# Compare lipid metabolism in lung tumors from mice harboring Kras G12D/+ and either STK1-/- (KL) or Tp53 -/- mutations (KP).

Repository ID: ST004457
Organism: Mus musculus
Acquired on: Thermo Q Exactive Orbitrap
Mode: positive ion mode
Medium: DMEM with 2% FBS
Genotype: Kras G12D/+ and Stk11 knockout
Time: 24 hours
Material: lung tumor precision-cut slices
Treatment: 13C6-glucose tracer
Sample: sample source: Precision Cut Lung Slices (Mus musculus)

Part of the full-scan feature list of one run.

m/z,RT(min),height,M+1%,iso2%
672.422,7.98,1.3e6,-,-
506.361,8.00,4.5e6,29,-
528.343,8.00,1.8e6,26,-
530.358,8.01,2.8e6,29,-
621.555,8.02,1.7e6,41,8
508.377,8.04,7.9e6,30,5
546.353,8.07,9.5e6,30,5
527.381,8.07,7.4e6,24,9
549.363,8.07,1.2e6,24,12
697.361,8.11,3.2e6,33,6
669.331,8.11,2.3e6,35,10
686.358,8.11,2.1e6,38,8
1290.631,8.11,2.0e6,82,33
675.261,8.11,1.1e6,36,7
1295.586,8.11,1.1e6,80,38
659.287,8.12,7.7e6,34,7
947.554,8.12,3.6e6,57,18
696.354,8.12,2.9e6,-,-
678.471,8.16,9.5e5,34,-
504.307,8.18,2.0e6,29,6
622.408,8.19,1.2e6,34,7
507.361,8.23,1.4e6,20,-
550.386,8.27,1.2e6,29,12
1050.744,8.30,5.4e6,47,22
562.326,8.30,4.3e6,31,7
541.428,8.30,1.1e6,30,-
549.362,8.31,8.1e6,24,9
1069.716,8.31,4.3e6,62,28
583.419,8.31,2.4e6,29,7
1072.726,8.31,1.3e6,53,22
539.421,8.31,1.1e6,-,-
537.414,8.32,9.0e5,-,-
1027.670,8.36,1.2e6,60,28
1005.688,8.37,1.9e6,59,24
504.306,8.40,5.3e6,27,5
985.623,8.40,2.3e6,53,19
966.651,8.40,2.2e6,43,20
703.538,8.40,1.0e6,40,11
680.450,8.41,3.1e6,39,7
523.325,8.43,3.6e6,24,4
669.332,8.43,1.3e6,36,8
686.554,8.46,3.3e6,36,10
683.544,8.46,1.8e6,41,13
689.564,8.46,1.4e6,35,11
550.388,8.48,4.8e6,30,8
543.419,8.56,2.0e6,28,5
600.404,8.58,1.8e6,34,11
678.472,8.59,1.3e6,36,9
825.696,8.72,1.2e6,56,14
849.695,8.72,9.0e5,61,16
899.711,8.73,1.1e6,62,20
530.359,8.75,1.2e6,27,4
830.555,8.75,1.6e6,45,-
508.377,8.77,5.0e6,30,4
565.400,8.77,1.8e6,30,-
806.669,8.78,1.4e6,42,15
809.679,8.78,1.4e6,40,11
543.418,8.79,1.1e7,30,5
538.387,8.79,2.3e6,30,5
508.413,8.80,3.0e6,29,5
510.392,8.82,4.3e6,30,5
734.570,8.84,2.6e6,41,9
732.554,8.84,1.5e6,42,-
706.539,8.84,1.0e6,39,-
699.497,8.86,1.1e6,37,8
501.372,8.87,1.4e6,30,4
931.652,8.88,1.1e6,50,-
771.647,8.96,1.9e6,52,12
793.629,8.96,1.1e6,45,12
828.540,8.99,1.4e6,48,-
731.571,9.15,1.4e6,39,11
771.646,9.23,4.5e6,49,12
793.628,9.23,4.0e6,50,13
552.403,9.25,1.8e6,32,8
790.560,9.29,4.1e6,45,11
812.543,9.30,1.0e6,48,-
578.418,9.38,1.6e6,33,8
788.544,9.51,4.0e6,46,-
508.436,9.52,1.8e6,35,15
557.209,9.58,5.4e6,21,4
838.560,9.64,9.7e5,-,-
823.658,9.67,3.1e6,60,16
899.710,9.67,2.1e6,-,-
604.434,9.67,2.0e6,36,9
849.694,9.67,1.8e6,59,19
825.694,9.68,1.7e6,57,-
622.444,9.69,1.4e6,35,8
562.387,9.74,1.1e6,38,-
814.560,9.77,1.6e6,47,11
748.549,9.78,2.1e6,41,-
606.476,9.82,3.3e6,36,7
803.543,9.82,1.9e6,49,14
973.725,9.86,1.7e6,67,-
900.713,9.90,1.4e6,30,-
689.436,9.94,9.9e5,37,12
746.533,9.96,5.4e6,43,-
606.449,10.00,9.4e5,39,10
711.647,10.07,1.6e6,-,-
759.929,10.07,1.5e6,81,-
1518.853,10.08,1.2e6,84,40
657.234,10.09,4.3e6,28,7
862.624,10.09,2.2e6,49,18
510.452,10.10,3.9e6,36,17
1540.834,10.10,1.2e6,91,41
693.470,10.11,2.9e6,44,11
524.466,10.11,2.0e6,33,10
710.496,10.12,4.6e6,40,8
715.452,10.12,3.1e6,40,9
580.433,10.12,2.7e6,34,10
694.501,10.15,1.8e6,37,13
697.512,10.16,1.4e6,38,16
777.574,10.16,1.0e6,39,12
872.528,10.18,1.0e6,-,-
775.490,10.19,2.2e6,46,13
810.528,10.19,1.7e6,47,11
793.501,10.19,1.1e6,45,13
815.483,10.19,1.1e6,52,14
566.441,10.19,9.5e5,40,-
824.527,10.19,9.0e5,-,-
807.501,10.19,9.8e5,43,11
822.564,10.21,2.7e6,55,-
1169.715,10.21,1.0e6,61,24
606.449,10.22,7.4e6,35,9
545.456,10.22,2.4e6,40,-
816.575,10.22,1.2e6,50,-
734.496,10.22,1.1e6,40,-
609.459,10.22,1.0e6,44,-
814.559,10.23,1.7e6,47,-
709.479,10.23,9.3e5,28,-
727.490,10.23,9.2e5,42,12
774.564,10.24,3.3e6,44,-
820.548,10.25,3.8e6,49,-
799.567,10.25,1.7e6,-,-
741.467,10.26,3.7e6,44,8
564.401,10.26,1.4e6,31,-
595.471,10.28,1.9e6,54,-
784.511,10.28,1.8e6,45,-
697.657,10.29,5.8e6,47,11
841.642,10.29,1.5e6,48,-
719.485,10.30,8.5e6,38,9
550.481,10.30,2.5e6,30,6
549.478,10.30,2.1e6,-,-
893.323,10.31,9.0e5,42,-
867.516,10.32,7.7e6,52,17
831.495,10.32,5.6e6,53,13
855.526,10.32,2.1e6,53,10
760.512,10.32,1.3e6,46,-
796.548,10.33,5.5e6,49,-
889.498,10.33,3.6e6,53,18
890.562,10.33,2.7e6,46,19
571.471,10.33,2.2e6,43,-
898.543,10.33,1.5e6,49,15
873.536,10.33,1.2e6,-,-
536.467,10.34,3.2e6,34,9
850.541,10.34,1.6e6,44,18
825.506,10.35,7.3e6,52,14
860.543,10.35,6.3e6,56,17
843.517,10.35,3.7e6,52,15
665.525,10.35,2.0e6,53,79
866.563,10.35,1.2e6,47,-
650.475,10.36,8.1e6,34,17
653.485,10.36,6.4e6,40,25
661.512,10.36,3.2e6,49,91
659.505,10.36,2.6e6,66,-
807.495,10.36,2.3e6,55,15
657.498,10.36,1.7e6,-,-
658.502,10.36,1.5e6,-,-
831.526,10.36,1.4e6,44,78
669.539,10.36,1.3e6,50,100
656.495,10.36,1.2e6,-,-
836.543,10.37,1.0e7,52,-
819.517,10.37,6.4e6,51,15
783.495,10.37,5.0e6,47,13
841.499,10.37,3.0e6,52,-
807.526,10.37,1.8e6,46,10
865.498,10.37,1.6e6,55,-
752.507,10.37,1.4e6,-,-
842.563,10.37,1.4e6,46,12
753.574,10.37,1.1e6,42,-
825.535,10.37,9.4e5,37,-
590.480,10.37,9.3e5,43,-
673.552,10.37,9.2e5,-,-
756.517,10.39,2.4e6,43,-
771.517,10.40,1.8e6,48,-
547.519,10.40,1.1e6,33,-
810.527,10.41,5.1e6,53,-
753.506,10.41,3.5e6,51,15
793.500,10.41,2.7e6,54,-
535.472,10.41,2.5e6,31,-
735.495,10.41,1.9e6,31,-
788.544,10.41,1.9e6,39,-
621.487,10.42,5.0e6,46,9
992.739,10.42,1.0e6,67,26
540.503,10.43,3.6e6,31,7
776.580,10.43,1.8e6,40,12
798.564,10.44,4.1e6,54,11
934.639,10.44,1.5e6,40,-
685.479,10.44,1.2e6,44,-
729.543,10.44,1.2e6,31,-
801.572,10.44,1.1e6,41,-
